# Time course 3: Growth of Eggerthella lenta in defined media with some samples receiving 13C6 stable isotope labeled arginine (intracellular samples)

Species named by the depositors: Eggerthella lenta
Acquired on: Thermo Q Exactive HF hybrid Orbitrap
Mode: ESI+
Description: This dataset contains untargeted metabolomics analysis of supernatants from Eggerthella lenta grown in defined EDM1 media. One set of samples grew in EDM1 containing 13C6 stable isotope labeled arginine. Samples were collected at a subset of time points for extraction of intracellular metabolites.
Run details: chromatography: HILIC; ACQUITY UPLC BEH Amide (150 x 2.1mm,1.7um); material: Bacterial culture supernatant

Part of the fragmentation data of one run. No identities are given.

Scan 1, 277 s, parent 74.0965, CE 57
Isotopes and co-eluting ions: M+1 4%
• 74.0965 100

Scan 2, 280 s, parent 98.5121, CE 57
• 55.9347 29
• 56.9425 100
• 57.9351 5
• 57.9429 3
• 70.0652 1
• 72.9372 100
• 73.9378 2
• 74.9530 2
• 90.9478 40

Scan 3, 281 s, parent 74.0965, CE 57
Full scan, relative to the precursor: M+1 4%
• 74.0601 1
• 74.0965 100

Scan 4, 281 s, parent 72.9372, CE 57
• 50.9882 5
• 55.0545 100
• 56.0497 67
• 56.0579 13
• 57.0575 26
• 59.1049 5
• 72.9368 5

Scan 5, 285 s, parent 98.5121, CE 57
• 55.9347 32
• 56.9425 99
• 57.9350 4
• 57.9429 2
• 72.9372 100
• 73.9377 2
• 74.9529 1
• 90.9478 43
• 91.9479 1

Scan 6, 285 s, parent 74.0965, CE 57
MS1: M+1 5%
• 74.0965 100

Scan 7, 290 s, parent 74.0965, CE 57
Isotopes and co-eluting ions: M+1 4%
• 57.0702 1
• 74.0965 100

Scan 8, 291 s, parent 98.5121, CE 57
• 55.9347 34
• 56.9425 100
• 57.9350 3
• 57.9428 3
• 72.9373 96
• 73.9377 2
• 74.9529 2
• 90.9478 37
• 91.9483 1

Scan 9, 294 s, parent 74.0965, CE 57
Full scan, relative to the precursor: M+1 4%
• 74.0965 100

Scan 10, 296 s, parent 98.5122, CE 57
• 55.0545 3
• 55.9347 31
• 56.9425 100
• 57.9350 4
• 57.9430 2
• 71.9295 1
• 72.9372 92
• 73.9377 3
• 82.0653 5
• 90.9478 38

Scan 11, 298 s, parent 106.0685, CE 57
• 60.0447 3
• 61.0110 13
• 64.9275 100
• 89.0420 22
• 106.0652 3

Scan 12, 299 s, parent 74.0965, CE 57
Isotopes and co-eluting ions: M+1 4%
• 74.0965 100

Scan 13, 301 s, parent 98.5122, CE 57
• 55.9347 36
• 56.9425 100
• 57.9352 2
• 57.9429 2
• 72.9373 97
• 73.9378 3
• 74.9528 1
• 90.9478 35

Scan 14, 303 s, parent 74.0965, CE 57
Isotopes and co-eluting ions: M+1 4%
• 74.0602 1
• 74.0965 100

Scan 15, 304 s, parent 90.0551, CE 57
• 54.0057 3
• 55.9347 22
• 57.9351 5
• 61.0109 40
• 62.0102 17
• 62.0141 45
• 63.9515 2
• 71.9291 4
• 72.0808 5
• 72.9373 81
• 77.9988 11
• 87.0042 100
• 88.0043 4

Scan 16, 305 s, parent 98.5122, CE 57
• 55.9347 32
• 56.0496 1
• 56.9425 100
• 57.9350 2
• 57.9430 2
• 70.0653 2
• 72.9373 96
• 73.9376 2
• 74.9529 2
• 90.9479 39

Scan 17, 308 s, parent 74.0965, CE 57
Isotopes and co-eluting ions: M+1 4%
• 74.0966 100

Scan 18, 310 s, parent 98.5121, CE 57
• 55.9347 33
• 56.0497 1
• 56.9425 100
• 57.9350 4
• 57.9429 2
• 70.0654 2
• 72.9372 95
• 73.9377 2
• 74.9527 2
• 90.9478 39

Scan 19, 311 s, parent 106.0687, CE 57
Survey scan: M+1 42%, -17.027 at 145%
• 60.0446 3
• 61.0108 15
• 64.9275 100
• 89.0421 31
• 106.0653 3

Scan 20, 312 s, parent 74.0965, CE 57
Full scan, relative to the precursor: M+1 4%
• 74.0602 1
• 74.0965 100

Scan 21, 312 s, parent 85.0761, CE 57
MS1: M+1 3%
• 68.0497 13
• 85.0761 100

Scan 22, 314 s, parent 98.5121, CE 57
• 55.0545 1
• 55.9347 38
• 56.9425 100
• 57.9351 3
• 57.9430 3
• 70.0654 3
• 71.0602 1
• 71.9294 1
• 72.9373 100
• 73.9377 2
• 90.9478 47
• 91.9478 1

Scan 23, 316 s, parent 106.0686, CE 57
• 60.0447 3
• 61.0109 5
• 64.9274 100
• 89.0420 11

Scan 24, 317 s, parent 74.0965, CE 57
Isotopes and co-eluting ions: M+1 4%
• 74.0966 100

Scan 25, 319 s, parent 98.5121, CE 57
• 55.9347 34
• 56.9425 86
• 57.9351 4
• 57.9429 2
• 70.0655 2
• 71.9292 2
• 72.9372 100
• 73.9376 3
• 74.9529 1
• 90.9478 53

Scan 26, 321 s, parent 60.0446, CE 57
• 60.0446 100
• 60.0574 14
• 60.0639 51

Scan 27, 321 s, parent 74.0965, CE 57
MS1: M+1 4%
• 74.0965 100

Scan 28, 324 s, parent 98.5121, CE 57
• 55.0544 1
• 55.9347 29
• 56.9425 76
• 57.0450 1
• 57.9350 2
• 57.9430 2
• 70.0652 3
• 71.9296 1
• 72.9373 100
• 73.9378 2
• 74.9531 2
• 90.9478 58
• 91.9481 1

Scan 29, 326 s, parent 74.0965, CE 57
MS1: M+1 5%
• 74.0965 100

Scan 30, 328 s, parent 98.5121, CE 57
• 55.9347 30
• 56.9425 72
• 57.9351 3
• 57.9429 3
• 70.0654 4
• 71.9295 1
• 72.9373 100
• 73.9376 2
• 81.0449 1
• 90.9478 64
• 91.9484 2

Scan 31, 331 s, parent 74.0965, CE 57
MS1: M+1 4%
• 74.0965 100

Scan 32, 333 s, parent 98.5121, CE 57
• 55.0545 1
• 55.9347 30
• 56.0497 1
• 56.9425 73
• 57.0449 1
• 57.9351 3
• 57.9430 2
• 70.0652 3
• 72.9373 100
• 73.9377 3
• 90.9478 65

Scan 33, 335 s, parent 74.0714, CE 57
• 57.0450 100
• 74.0716 35

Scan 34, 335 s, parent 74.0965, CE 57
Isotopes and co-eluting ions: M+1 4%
• 57.0450 7
• 74.0965 100

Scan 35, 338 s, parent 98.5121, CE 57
• 55.9347 33
• 56.9425 76
• 57.0449 2
• 57.9351 5
• 57.9429 2
• 70.0654 4
• 71.9297 1
• 72.9372 100
• 73.9378 2
• 74.9531 1
• 90.9478 71
• 91.9483 1

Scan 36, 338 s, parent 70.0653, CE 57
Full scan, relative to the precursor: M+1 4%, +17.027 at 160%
• 68.0497 2
• 70.0653 100

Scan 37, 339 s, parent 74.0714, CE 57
• 57.0449 100

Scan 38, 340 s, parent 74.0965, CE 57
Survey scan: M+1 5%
• 57.0449 1
• 74.0965 100

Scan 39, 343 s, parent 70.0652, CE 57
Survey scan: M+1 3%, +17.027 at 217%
• 68.0497 2
• 70.0653 100

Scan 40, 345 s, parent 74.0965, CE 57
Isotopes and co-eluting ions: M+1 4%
• 74.0601 1
• 74.0965 100

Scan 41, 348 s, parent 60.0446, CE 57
• 50.9061 1
• 60.0447 100

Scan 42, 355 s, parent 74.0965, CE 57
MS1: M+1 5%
• 74.0965 100

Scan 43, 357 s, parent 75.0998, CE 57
• 66.8889 1
• 75.0998 100

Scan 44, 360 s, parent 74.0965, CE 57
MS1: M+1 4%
• 74.0965 100

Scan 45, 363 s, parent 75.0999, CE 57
• 71.1037 1
• 75.0998 100

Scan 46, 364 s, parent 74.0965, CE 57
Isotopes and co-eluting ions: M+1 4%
• 74.0966 100

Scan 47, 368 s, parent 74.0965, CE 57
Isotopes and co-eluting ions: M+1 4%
• 74.0965 100

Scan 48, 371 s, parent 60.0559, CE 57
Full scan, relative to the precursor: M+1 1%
• 60.0558 100

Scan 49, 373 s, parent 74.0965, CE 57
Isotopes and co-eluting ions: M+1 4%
• 74.0965 100

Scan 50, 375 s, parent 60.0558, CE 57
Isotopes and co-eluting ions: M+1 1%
• 60.0559 100

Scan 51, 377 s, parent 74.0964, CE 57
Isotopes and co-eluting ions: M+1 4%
• 74.0965 100

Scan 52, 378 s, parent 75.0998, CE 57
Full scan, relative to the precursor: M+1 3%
• 75.0998 100

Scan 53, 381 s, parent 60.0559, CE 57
• 60.0447 53
• 60.0557 100
• 60.0639 45

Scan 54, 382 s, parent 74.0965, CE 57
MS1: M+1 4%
• 74.0603 1
• 74.0965 100

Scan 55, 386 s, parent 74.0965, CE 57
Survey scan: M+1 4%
• 74.0965 100

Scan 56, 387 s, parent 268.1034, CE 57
• 73.0284 17
• 83.9790 9
• 152.0569 100
• 153.0406 10

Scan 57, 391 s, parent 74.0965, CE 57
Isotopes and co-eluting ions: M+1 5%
• 74.0965 100

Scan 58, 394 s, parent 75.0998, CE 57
• 75.0556 1
• 75.0998 100

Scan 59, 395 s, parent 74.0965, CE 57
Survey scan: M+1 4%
• 50.0452 1
• 74.0965 100

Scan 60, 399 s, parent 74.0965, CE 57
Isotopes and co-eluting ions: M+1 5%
• 74.0965 100

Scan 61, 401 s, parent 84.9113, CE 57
• 84.0809 1
• 84.9113 100
• 85.0762 1

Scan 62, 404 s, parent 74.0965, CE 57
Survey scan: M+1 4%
• 52.0518 1
• 74.0965 100

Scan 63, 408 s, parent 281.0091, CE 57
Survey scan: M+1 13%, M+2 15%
• 112.8956 1
• 219.9221 1
• 260.9942 1
• 281.0089 100

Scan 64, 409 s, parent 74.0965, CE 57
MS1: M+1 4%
• 74.0965 100

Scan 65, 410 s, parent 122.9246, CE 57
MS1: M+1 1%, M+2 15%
• 63.1730 99
• 65.8091 88
• 94.4951 100
• 113.1807 92

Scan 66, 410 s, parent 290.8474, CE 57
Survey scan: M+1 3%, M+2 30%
• 122.9246 100
• 206.8860 12

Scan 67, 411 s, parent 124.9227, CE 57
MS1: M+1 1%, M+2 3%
• 52.3929 90
• 64.1266 95
• 76.4551 97
• 103.8213 100

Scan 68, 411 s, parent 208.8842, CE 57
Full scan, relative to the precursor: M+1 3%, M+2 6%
• 70.0653 2
• 122.9246 54
• 124.9227 100
• 181.0963 3

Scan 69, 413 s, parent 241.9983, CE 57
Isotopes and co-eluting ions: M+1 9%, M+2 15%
• 60.0590 3
• 75.6984 3
• 95.5338 3
• 217.0784 8
• 241.9981 100

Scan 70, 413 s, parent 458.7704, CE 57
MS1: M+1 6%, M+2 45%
• 122.9246 80
• 206.8861 100
• 290.8471 12

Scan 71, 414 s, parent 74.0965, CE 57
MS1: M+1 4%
• 74.0965 100

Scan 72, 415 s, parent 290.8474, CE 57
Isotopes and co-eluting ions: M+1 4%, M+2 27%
• 122.9246 100
• 206.8861 12

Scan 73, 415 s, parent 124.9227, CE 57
• 53.5857 100
• 55.3560 83
• 68.7297 76
• 69.0768 76
• 69.9972 95
• 83.4889 83
• 84.5187 74
• 86.7872 76
• 116.1807 81

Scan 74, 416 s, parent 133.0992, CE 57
• 55.7868 1
• 64.2162 1
• 72.8618 1
• 75.8553 2
• 86.0965 24
• 87.0998 100
• 127.2962 1
